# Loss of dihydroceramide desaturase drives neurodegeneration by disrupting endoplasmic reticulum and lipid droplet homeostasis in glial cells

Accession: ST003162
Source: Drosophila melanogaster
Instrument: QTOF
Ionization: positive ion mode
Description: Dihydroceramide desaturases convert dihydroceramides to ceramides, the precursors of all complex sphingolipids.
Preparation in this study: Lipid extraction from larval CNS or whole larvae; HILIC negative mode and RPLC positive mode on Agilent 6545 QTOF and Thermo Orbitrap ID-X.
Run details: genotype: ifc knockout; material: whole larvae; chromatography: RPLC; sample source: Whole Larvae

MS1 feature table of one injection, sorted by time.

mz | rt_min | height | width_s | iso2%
1555.333 | 1.11 | 2.9e3 | 3 | -
1158.431 | 1.11 | 2.8e3 | 9 | -
1111.280 | 1.11 | 2.8e3 | 4 | -
1511.484 | 1.11 | 2.6e3 | 4 | -
1186.188 | 1.11 | 2.4e3 | 2 | -
1030.163 | 1.11 | 2.2e3 | 5 | -
1118.158 | 1.12 | 6.6e3 | 13 | -
1118.258 | 1.12 | 6.2e3 | 13 | -
1382.558 | 1.12 | 6.0e3 | 7 | -
1182.907 | 1.12 | 5.5e3 | 5 | -
1016.780 | 1.12 | 5.2e3 | 14 | -
1182.763 | 1.12 | 5.1e3 | 7 | -
1383.222 | 1.12 | 4.7e3 | 6 | -
1117.958 | 1.12 | 4.3e3 | 14 | -
1379.385 | 1.12 | 4.0e3 | 7 | -
1114.158 | 1.12 | 3.9e3 | 6 | -
1114.588 | 1.12 | 3.4e3 | 5 | -
1107.882 | 1.12 | 3.3e3 | 4 | -
1182.473 | 1.12 | 3.2e3 | 3 | -
1010.166 | 1.12 | 3.1e3 | 3 | -
1388.713 | 1.12 | 3.1e3 | 7 | -
1511.652 | 1.12 | 3.1e3 | 2 | -
1184.425 | 1.12 | 3.1e3 | 5 | -
1246.822 | 1.12 | 3.0e3 | 5 | -
1185.763 | 1.12 | 3.0e3 | 4 | -
1555.999 | 1.12 | 2.9e3 | 4 | -
1242.062 | 1.12 | 2.9e3 | 13 | -
1530.326 | 1.12 | 2.8e3 | 4 | -
1185.909 | 1.12 | 2.7e3 | 3 | -
1324.334 | 1.12 | 2.5e3 | 4 | -
1333.180 | 1.12 | 2.4e3 | 3 | -
1388.602 | 1.12 | 2.2e3 | 7 | -
425.213 | 1.12 | 2.2e3 | 34 | -
1328.669 | 1.13 | 6.9e3 | 6 | -
1382.891 | 1.13 | 6.0e3 | 8 | -
1382.391 | 1.13 | 4.9e3 | 7 | -
1325.687 | 1.13 | 4.4e3 | 7 | -
1243.820 | 1.13 | 4.2e3 | 6 | -
1555.663 | 1.13 | 3.7e3 | 4 | -
1111.181 | 1.13 | 3.3e3 | 5 | -
280.264 | 1.13 | 3.2e3 | 18 | -
1300.015 | 1.13 | 3.1e3 | 5 | -
1184.109 | 1.13 | 3.0e3 | 5 | -
1293.164 | 1.13 | 3.0e3 | 5 | -
1242.616 | 1.13 | 2.9e3 | 12 | -
1297.755 | 1.13 | 2.8e3 | 8 | -
1332.519 | 1.13 | 2.7e3 | 4 | -
1183.984 | 1.13 | 2.6e3 | 3 | -
1186.054 | 1.13 | 2.3e3 | 3 | -
1290.364 | 1.14 | 7.6e3 | 6 | -
1294.360 | 1.14 | 6.8e3 | 6 | -
1285.975 | 1.14 | 6.6e3 | 5 | -
1294.162 | 1.14 | 5.7e3 | 5 | -
1379.553 | 1.14 | 5.7e3 | 8 | -
1294.762 | 1.14 | 5.4e3 | 5 | -
1289.172 | 1.14 | 4.9e3 | 5 | -
1328.849 | 1.14 | 4.8e3 | 7 | -
1288.578 | 1.14 | 4.8e3 | 5 | 102
1288.778 | 1.14 | 4.6e3 | 6 | -
1243.649 | 1.14 | 4.4e3 | 6 | -
1606.711 | 1.14 | 4.4e3 | 6 | -
1096.144 | 1.14 | 4.4e3 | 7 | -
1182.618 | 1.14 | 4.3e3 | 8 | -
1183.191 | 1.14 | 4.2e3 | 8 | -
1184.364 | 1.14 | 4.1e3 | 7 | -
1242.181 | 1.14 | 4.0e3 | 14 | -
1293.962 | 1.14 | 3.9e3 | 5 | -
1243.981 | 1.14 | 3.7e3 | 6 | -
1288.184 | 1.14 | 3.4e3 | 6 | -
1293.365 | 1.14 | 3.4e3 | 4 | -
1325.519 | 1.14 | 3.3e3 | 3 | -
1117.860 | 1.14 | 3.2e3 | 11 | -
1383.552 | 1.14 | 3.0e3 | 6 | -
1299.680 | 1.14 | 3.0e3 | 7 | -
1009.890 | 1.14 | 2.9e3 | 6 | -
1293.764 | 1.14 | 2.8e3 | 3 | -
1247.490 | 1.14 | 2.6e3 | 3 | -
1332.037 | 1.14 | 2.6e3 | 6 | -
170.118 | 1.14 | 2.4e3 | 10 | -
1467.207 | 1.14 | 2.3e3 | 5 | -
1380.555 | 1.14 | 2.3e3 | 6 | -
1035.007 | 1.14 | 2.2e3 | 4 | -
1264.030 | 1.14 | 2.2e3 | 3 | -
1284.374 | 1.15 | 8.1e3 | 5 | 45
1289.766 | 1.15 | 7.7e3 | 6 | -
1285.173 | 1.15 | 7.7e3 | 6 | -
1281.667 | 1.15 | 6.3e3 | 6 | -
1289.367 | 1.15 | 5.3e3 | 5 | -
1099.004 | 1.15 | 5.3e3 | 6 | -
1016.416 | 1.15 | 4.8e3 | 14 | -
1606.462 | 1.15 | 4.6e3 | 6 | -
1287.985 | 1.15 | 4.5e3 | 4 | -
1016.870 | 1.15 | 4.4e3 | 13 | -
1280.771 | 1.15 | 4.2e3 | 5 | -
1609.725 | 1.15 | 4.0e3 | 6 | 83
1382.223 | 1.15 | 4.0e3 | 8 | -
1096.002 | 1.15 | 3.9e3 | 6 | -
1016.961 | 1.15 | 3.8e3 | 14 | -
1326.021 | 1.15 | 3.7e3 | 6 | -
1607.208 | 1.15 | 3.6e3 | 4 | -
